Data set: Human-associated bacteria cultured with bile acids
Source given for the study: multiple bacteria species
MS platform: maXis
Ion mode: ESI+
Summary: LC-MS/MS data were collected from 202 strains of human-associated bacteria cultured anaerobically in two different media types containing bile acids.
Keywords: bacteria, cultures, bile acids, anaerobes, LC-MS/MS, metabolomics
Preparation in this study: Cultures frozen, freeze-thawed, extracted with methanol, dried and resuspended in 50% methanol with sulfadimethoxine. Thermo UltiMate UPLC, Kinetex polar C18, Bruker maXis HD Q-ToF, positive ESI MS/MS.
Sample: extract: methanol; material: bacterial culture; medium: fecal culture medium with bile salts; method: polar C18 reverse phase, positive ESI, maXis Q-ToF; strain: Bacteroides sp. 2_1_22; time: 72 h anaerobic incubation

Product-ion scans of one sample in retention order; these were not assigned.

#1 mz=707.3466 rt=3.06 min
m/z	RelativeIntensity
147.077	60
182.063	59
188.072	66
281.152	59
303.148	59
316.120	61
341.192	74
359.238	61
364.925	64
372.902	81
415.228	72
422.257	64
446.201	61
460.274	72
460.852	75
461.246	60
488.291	61
489.242	61
489.754	59
514.353	67
530.846	61
551.282	65
569.324	60
587.814	94
588.308	80
614.233	65
615.639	67
631.784	87
644.014	66
645.575	69
650.828	86
657.291	65
671.815	61
700.366	69
704.363	61
707.346	999

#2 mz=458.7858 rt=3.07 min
m/z	RelativeIntensity
120.081	129
137.059	214
175.940	106
183.076	124
183.153	116
223.084	134
229.156	999
230.155	286
234.930	129
239.136	113
244.098	113
251.147	134
261.028	245
276.915	111
292.081	106
292.195	111
300.166	121
303.145	116
306.960	118
312.002	111
322.078	116
323.058	106
325.188	106
335.652	118
341.026	124
341.706	108
345.030	111
347.185	268
348.176	118
365.196	512
366.200	417
379.290	116
398.207	126
402.941	180
405.272	118
456.281	121

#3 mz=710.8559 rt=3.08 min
m/z	RelativeIntensity
116.073	243
170.093	125
186.082	149
231.127	125
241.091	178
269.192	125
320.117	115
356.987	125
432.261	149
453.207	139
484.543	165
485.877	131
493.235	188
497.651	133
533.821	170
538.780	162
558.307	146
562.022	123
562.165	120
579.335	175
590.317	131
614.112	149
636.298	136
643.787	139
644.293	120
658.833	120
666.803	131
675.118	131
679.137	152
698.829	282
707.357	335
707.417	120
707.851	999
708.350	628
708.851	233
710.852	398

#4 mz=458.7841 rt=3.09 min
m/z	RelativeIntensity
110.072	522
111.010	129
133.064	151
138.067	85
138.091	87
161.059	105
183.110	81
183.144	89
204.104	122
208.983	83
210.109	101
211.067	120
223.158	110
229.152	999
230.155	119
233.143	105
251.150	572
261.136	211
281.125	105
308.140	96
324.920	85
325.188	236
339.223	128
341.101	83
341.884	87
346.225	103
347.184	372
347.218	174
349.167	97
365.189	588
371.977	85
375.005	85
376.192	105
393.191	87
411.057	90
413.172	112

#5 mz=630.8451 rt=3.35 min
m/z	RelativeIntensity
110.075	58
169.092	35
182.115	30
187.108	320
187.140	37
211.142	61
215.104	76
224.160	32
229.154	999
230.161	167
231.165	55
251.151	104
260.116	36
328.940	30
330.198	30
342.243	40
361.194	32
366.179	41
397.701	30
409.774	45
419.868	32
433.256	37
458.771	38
467.211	33
477.206	34
479.277	47
480.267	43
495.780	35
503.282	32
544.263	42
545.272	32
576.321	43
590.292	62
606.778	30
608.301	45
610.309	42

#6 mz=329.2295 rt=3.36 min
m/z	RelativeIntensity
84.081	127
88.039	67
98.060	67
114.126	65
121.100	82
137.002	60
144.082	91
151.076	74
152.891	67
157.085	96
166.033	74
167.075	62
182.139	74
183.118	62
187.031	114
191.058	63
195.035	98
195.119	74
199.995	96
212.846	60
222.007	94
229.038	87
242.043	69
250.931	116
266.988	102
267.154	91
271.096	74
287.083	69
287.125	141
287.914	76
294.139	89
310.086	63
320.079	83
323.052	72
325.082	74
329.229	999

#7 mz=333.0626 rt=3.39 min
m/z	RelativeIntensity
107.917	38
127.046	41
130.065	608
156.889	74
157.082	41
170.063	52
172.951	37
174.012	47
175.087	35
185.135	49
188.075	58
188.932	47
189.037	55
204.870	67
213.131	47
218.929	43
221.019	31
228.840	60
232.928	25
237.103	52
254.843	44
254.871	43
262.107	50
262.924	92
266.895	44
275.075	58
277.106	70
280.047	34
286.065	41
288.982	44
289.132	54
295.200	42
331.206	56
333.063	999

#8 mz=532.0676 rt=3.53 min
m/z	RelativeIntensity
110.009	114
140.031	164
141.040	139
162.041	99
182.026	999
183.032	242
184.024	222
186.030	101
195.030	199
196.043	114
196.100	105
210.083	105
228.069	101
233.949	150
242.089	107
245.102	134
251.073	103
252.086	121
261.988	103
286.074	197
289.116	101
295.019	159
322.038	121
352.747	146
367.149	96
385.181	101
392.748	143
394.003	103
395.078	114
395.780	110
417.713	96
449.794	110
481.161	128
487.085	112
488.070	170
530.054	253

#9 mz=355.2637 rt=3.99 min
m/z	RelativeIntensity
84.957	135
91.056	177
105.068	162
106.073	115
109.103	198
119.086	334
121.099	177
121.980	137
127.080	135
133.105	260
145.102	148
150.097	115
152.056	103
161.128	121
171.118	173
172.951	112
175.113	112
195.111	117
195.919	119
197.132	110
199.145	207
207.140	153
209.050	105
225.167	195
227.177	119
230.119	103
233.858	126
245.145	128
246.037	110
261.094	128
281.133	112
297.830	177
298.964	108
337.118	121
337.249	115
355.266	999

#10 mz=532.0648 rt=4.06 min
m/z	RelativeIntensity
84.959	99
106.067	76
120.079	76
124.022	70
136.019	83
138.037	153
149.099	89
181.190	93
182.027	999
200.037	80
213.096	80
213.849	83
215.067	142
217.070	72
219.011	76
242.095	78
252.989	186
270.022	99
275.055	97
276.896	95
285.134	124
288.070	89
288.903	103
308.048	89
326.084	83
329.135	93
341.928	87
363.058	99
364.058	103
366.050	111
376.970	72
392.867	107
408.028	76
437.897	97
486.062	122
532.060	103

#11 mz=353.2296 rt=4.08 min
m/z	RelativeIntensity
84.959	103
99.080	101
110.974	112
120.976	76
133.105	120
133.990	164
135.114	89
140.984	97
145.103	150
166.911	126
168.862	84
171.030	82
175.150	95
187.029	114
191.011	78
206.998	82
212.161	76
214.034	74
230.929	82
240.979	126
241.115	141
245.987	114
248.750	116
252.183	110
254.999	105
259.129	124
262.947	99
268.097	93
269.106	84
277.017	118
293.138	91
304.004	152
307.862	101
319.811	74
321.880	107
353.229	999

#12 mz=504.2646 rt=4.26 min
m/z	RelativeIntensity
122.839	91
136.063	83
140.067	102
175.112	72
177.130	76
182.994	52
197.011	70
211.146	63
273.910	78
292.910	102
336.876	89
337.074	118
349.927	68
351.074	109
370.853	104
377.151	52
388.880	52
388.992	100
389.131	61
390.905	100
403.887	48
412.237	78
435.025	59
442.252	109
445.221	63
456.197	117
456.993	78
458.224	55
464.189	50
468.237	67
468.338	67
477.314	61
479.068	61
486.260	67
487.263	85
504.263	999

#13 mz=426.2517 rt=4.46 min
m/z	RelativeIntensity
83.084	103
96.087	81
116.002	81
170.024	99
175.113	111
208.003	77
211.147	95
213.166	207
225.107	81
227.147	93
235.151	111
245.153	218
253.154	109
253.192	93
271.832	91
273.883	81
284.944	83
289.042	91
298.824	101
311.203	113
316.114	95
317.224	213
318.217	79
331.213	115
335.239	512
336.237	222
353.248	999
354.248	77
354.270	115
371.256	240
372.270	91
380.751	73
397.177	109
407.330	75
408.241	109
408.738	83

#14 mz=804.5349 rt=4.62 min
m/z	RelativeIntensity
184.073	92
245.105	44
253.054	45
259.088	67
272.895	52
278.170	82
345.111	64
361.203	54
367.168	60
389.154	79
406.876	81
431.722	81
462.805	57
472.267	72
476.851	57
502.948	50
538.764	54
543.764	52
544.733	64
545.093	55
553.697	42
565.966	69
567.852	39
573.269	44
578.203	109
592.711	62
606.308	50
621.558	65
623.421	74
627.953	44
639.171	64
654.269	52
736.240	45
777.398	44
778.712	55
804.538	999

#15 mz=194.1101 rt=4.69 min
m/z	RelativeIntensity
77.038	75
90.908	130
105.043	90
107.051	435
109.962	35
129.056	98
134.941	63
135.044	999
136.051	81
137.096	67
137.992	86
147.086	104
152.110	95
159.031	81
172.940	61
172.973	56
174.874	49
180.905	54
181.027	58
183.908	72
188.928	147

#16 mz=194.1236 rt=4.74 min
m/z	RelativeIntensity
84.962	129
92.902	81
96.939	96
98.058	53
101.942	121
107.051	999
107.928	96
117.072	114
133.016	131
135.044	860
136.932	210
140.952	83
147.028	101
148.955	78
154.075	200
154.942	200
162.924	86
188.899	78
188.923	94

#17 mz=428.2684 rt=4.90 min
m/z	RelativeIntensity
213.165	36
245.154	74
247.169	33
319.244	31
355.264	999
356.267	301
357.269	34
373.270	54
393.211	32
411.219	42

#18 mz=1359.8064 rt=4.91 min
m/z	RelativeIntensity
855.529	999
856.531	462
857.536	113
858.529	40
913.495	70
914.493	47
915.491	30
953.503	47
954.500	32

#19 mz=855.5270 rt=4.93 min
m/z	RelativeIntensity
161.128	45
191.141	50
404.124	41
431.271	62
441.231	44
447.248	415
448.241	99
448.656	40
449.253	76
452.131	84
453.250	54
465.251	439
466.253	90
466.715	39
467.242	35
483.270	142
545.717	43
583.206	46
588.678	35
589.157	38
612.081	32
614.990	32
622.025	36
669.337	59
685.007	48
700.359	33
717.840	32
759.828	38
769.679	43
777.457	34
783.206	38
801.846	35
845.504	34
845.559	56
849.997	36
855.529	999

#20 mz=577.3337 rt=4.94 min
m/z	RelativeIntensity
86.096	95
143.108	107
173.072	100
194.125	110
211.159	105
225.162	85
231.016	100
254.139	102
255.054	112
293.230	122
301.114	95
303.099	95
308.968	95
373.272	172
404.138	110
409.196	90
427.194	87
431.267	125
447.243	207
448.227	145
448.260	125
457.237	100
459.224	87
465.244	167
466.712	92
467.232	107
495.060	92
496.437	100
498.256	107
510.170	97
529.226	90
539.300	102
557.189	95
562.354	115
575.176	87
577.331	999

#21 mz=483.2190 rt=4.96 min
m/z	RelativeIntensity
96.995	92
119.086	92
123.085	103
162.135	137
164.932	92
207.124	119
213.166	94
215.922	105
226.084	151
231.967	112
250.936	108
288.067	133
296.015	99
297.218	128
329.863	94
339.167	126
347.274	105
352.949	87
353.173	99
355.264	440
357.266	92
357.988	137
358.373	94
393.210	222
408.830	119
411.224	174
429.229	243
433.265	144
443.155	99
444.146	108
447.246	291
448.252	312
456.237	197
458.247	115
465.252	999
466.261	360

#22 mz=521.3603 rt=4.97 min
m/z	RelativeIntensity
114.056	103
135.115	108
143.027	105
147.074	205
197.137	105
209.169	108
227.974	120
244.096	103
269.024	118
321.266	125
321.956	110
339.291	110
355.269	128
356.262	293
363.117	115
383.109	128
396.283	350
402.791	118
403.148	108
408.147	140
408.189	178
419.212	133
426.183	103
428.095	158
429.230	178
445.217	113
447.188	108
447.242	999
448.256	155
450.508	160
457.218	210
465.256	734
466.284	120
467.186	128
483.267	178
484.735	115

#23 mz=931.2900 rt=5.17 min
m/z	RelativeIntensity
86.093	91
90.979	77
169.133	105
197.884	77
200.108	64
218.076	58
238.890	77
288.287	59
310.229	91
310.272	999
311.269	229
313.279	70
423.791	64
437.209	67
442.763	70
444.875	67
448.242	58
474.045	61
483.796	56
506.367	58
508.259	59
568.662	56
581.993	58
592.265	58
606.395	59
617.009	88
638.289	85
644.025	56
653.530	59
685.832	83
748.781	58
762.651	64
765.190	78
818.223	58
861.134	61
865.469	96

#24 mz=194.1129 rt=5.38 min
m/z	RelativeIntensity
90.904	71
96.940	71
97.992	83
98.027	93
102.971	67
104.045	89
107.049	496
108.053	158
112.921	122
112.991	73
118.923	122
128.909	58
128.927	69
131.922	102
131.947	56
134.919	81
135.045	999
136.047	164
137.102	129
141.141	77
147.032	66
151.934	52
152.975	108
153.950	85
170.917	95
172.977	71
178.890	54
178.915	81
182.999	64
188.924	108

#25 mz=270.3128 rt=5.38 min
m/z	RelativeIntensity
79.053	11
84.961	16
85.099	12
102.129	12
109.067	16
110.997	25
113.966	12
123.123	23
135.081	13
158.937	15
160.014	16
171.126	21
176.980	11
180.061	12
183.034	15
184.204	37
186.221	349
187.223	30
188.083	12
192.860	15
205.894	19
217.072	17
221.906	12
227.039	14
229.892	16
254.285	86
255.286	11
256.882	12
270.316	999

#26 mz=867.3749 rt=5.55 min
m/z	RelativeIntensity
99.041	42
145.007	51
181.006	43
244.922	44
319.962	43
340.928	49
371.006	42
372.103	52
372.933	38
374.866	46
427.842	37
430.036	37
437.191	110
453.169	999
454.172	247
455.172	114
456.169	38
457.505	67
474.948	50
492.850	57
493.370	55
501.673	44
506.688	51
512.120	45
559.141	45
578.214	40
599.600	36
600.247	41
603.553	46
660.825	58
680.084	53
704.295	43
716.559	39
730.526	51
754.492	60
763.150	49

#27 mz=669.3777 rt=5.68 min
m/z	RelativeIntensity
115.959	88
136.082	114
150.973	90
156.984	70
168.935	110
176.894	74
177.103	82
228.915	64
229.163	84
239.892	64
244.093	64
276.977	68
279.159	90
280.913	60
296.288	120
318.856	102
324.974	84
351.005	104
354.342	72
356.760	94
361.082	96
444.048	86
446.079	76
446.846	70
460.817	66
465.035	68
510.660	120
526.221	114
534.106	68
535.033	106
550.443	88
551.813	78
561.147	98
606.122	70
633.125	70
669.375	999

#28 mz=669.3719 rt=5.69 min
m/z	RelativeIntensity
80.947	91
142.945	85
154.891	159
267.200	79
277.055	71
296.243	79
300.918	77
313.899	123
324.988	79
329.231	85
352.435	131
364.961	97
379.835	75
415.207	89
422.032	69
428.048	89
429.245	67
429.989	63
435.938	71
465.244	77
499.914	109
500.878	79
505.194	69
513.380	133
514.180	57
540.124	61
554.974	73
581.160	85
585.198	83
591.701	115
602.173	67
622.047	73
633.992	75
635.141	67
656.428	99
669.375	999

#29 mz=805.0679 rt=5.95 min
m/z	RelativeIntensity
357.280	70
415.282	999
416.286	222
433.292	159
434.295	31
608.420	53
608.921	43

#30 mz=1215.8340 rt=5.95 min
m/z	RelativeIntensity
431.255	56
823.540	999
824.543	486
825.550	128
826.544	31
829.561	33

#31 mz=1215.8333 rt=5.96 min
m/z	RelativeIntensity
431.254	46
823.539	999
824.541	517
825.550	132
826.543	40
829.557	53

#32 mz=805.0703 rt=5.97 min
m/z	RelativeIntensity
357.278	70
415.282	999
416.285	226
433.292	185
434.297	35
608.420	35
608.922	33

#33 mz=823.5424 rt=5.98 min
m/z	RelativeIntensity
183.098	71
199.129	62
281.142	76
302.009	62
356.279	62
357.248	74
401.095	66
414.252	64
427.215	69
427.245	74
429.212	113
431.110	64
431.263	371
432.255	126
433.196	64
437.190	315
447.242	123
447.680	81
449.249	96
584.547	94
589.116	81
609.865	64
626.895	64
627.395	212
627.887	126
675.642	77
692.951	84
698.045	84
714.859	69
717.332	66
745.145	72
749.185	111
767.281	72
775.101	101
794.854	64
823.547	999

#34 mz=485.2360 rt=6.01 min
m/z	RelativeIntensity
93.073	250
100.948	105
110.104	128
111.118	118
184.072	185
207.918	93
221.033	130
227.012	123
252.153	133
254.126	108
287.892	93
313.047	168
339.167	118
343.001	155
352.175	198
357.193	145
357.282	185
406.156	95
409.179	258
410.186	175
411.194	473
414.188	113
414.866	100
425.178	200
426.213	100
427.194	188
429.207	360
429.667	108
431.075	105
431.202	108
431.246	128
437.263	999
438.268	305
449.241	130
468.708	115
469.993	113

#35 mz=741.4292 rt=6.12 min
m/z	RelativeIntensity
80.949	64
133.969	80
166.903	72
184.072	75
211.143	70
258.101	72
258.882	74
264.258	59
265.273	60
267.906	75
268.992	79
274.905	65
328.985	62
343.034	79
355.116	82
357.199	69
359.851	75
371.975	59
376.004	92
398.818	60
417.391	67
495.808	67
534.290	65
542.880	60
547.076	77
547.238	69
550.734	64
574.142	59
599.040	80
605.558	75
621.317	59
633.104	65
669.414	82
671.954	67
737.509	110
741.431	999

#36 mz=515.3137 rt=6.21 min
m/z	RelativeIntensity
86.098	68
104.107	507
105.109	34
146.980	186
313.274	122
459.248	999
460.249	202

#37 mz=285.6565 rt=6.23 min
m/z	RelativeIntensity
82.943	435
84.940	507
85.100	623
136.098	478
139.007	492
139.112	449
162.944	564
171.093	608
180.958	666
182.025	608
201.886	507
203.880	362
203.907	304
206.961	478
207.876	550
207.998	652
212.885	478
217.042	435
230.121	637
230.865	608
231.209	564
234.916	608
243.136	999
258.036	666
266.087	507

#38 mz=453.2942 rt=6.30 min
m/z	RelativeIntensity
98.092	59
128.034	223
129.039	56
158.993	43
160.984	40
184.885	37
192.145	53
196.041	75
203.106	35
215.901	35
224.891	51
227.066	43
242.843	60
246.967	36
248.134	35
249.039	41
252.041	46
264.921	49
287.825	39
290.163	38
323.034	36
341.221	42
344.815	32
351.202	41
366.267	262
367.267	141
385.269	35
387.118	35
391.284	53
404.817	46
433.334	59
435.109	39
435.279	108
436.286	58
443.159	42
453.290	999

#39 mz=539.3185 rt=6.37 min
m/z	RelativeIntensity
87.043	58
127.084	82
132.992	66
164.084	52
210.184	70
213.948	61
218.885	52
224.885	58
241.072	43
248.064	36
291.174	48
305.101	52
337.269	57
337.783	51
340.317	64
341.211	92
342.218	51
356.068	63
375.129	72
439.245	42
453.363	70
485.258	46
485.283	45
539.323	999

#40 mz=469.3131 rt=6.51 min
m/z	RelativeIntensity
95.086	53
102.088	42
126.965	27
150.935	43
164.014	58
170.938	43
184.072	74
185.130	64
199.034	35
204.949	56
208.928	44
212.047	74
223.148	46
227.967	57
262.251	27
272.879	48
284.833	40
291.156	40
300.262	41
317.030	41
325.199	47
346.340	46
353.090	34
368.348	42
370.364	28
381.280	35
384.191	68
390.025	33
390.296	40
397.253	235
406.192	54
415.247	46
421.246	42
421.998	64
464.701	36
469.312	999
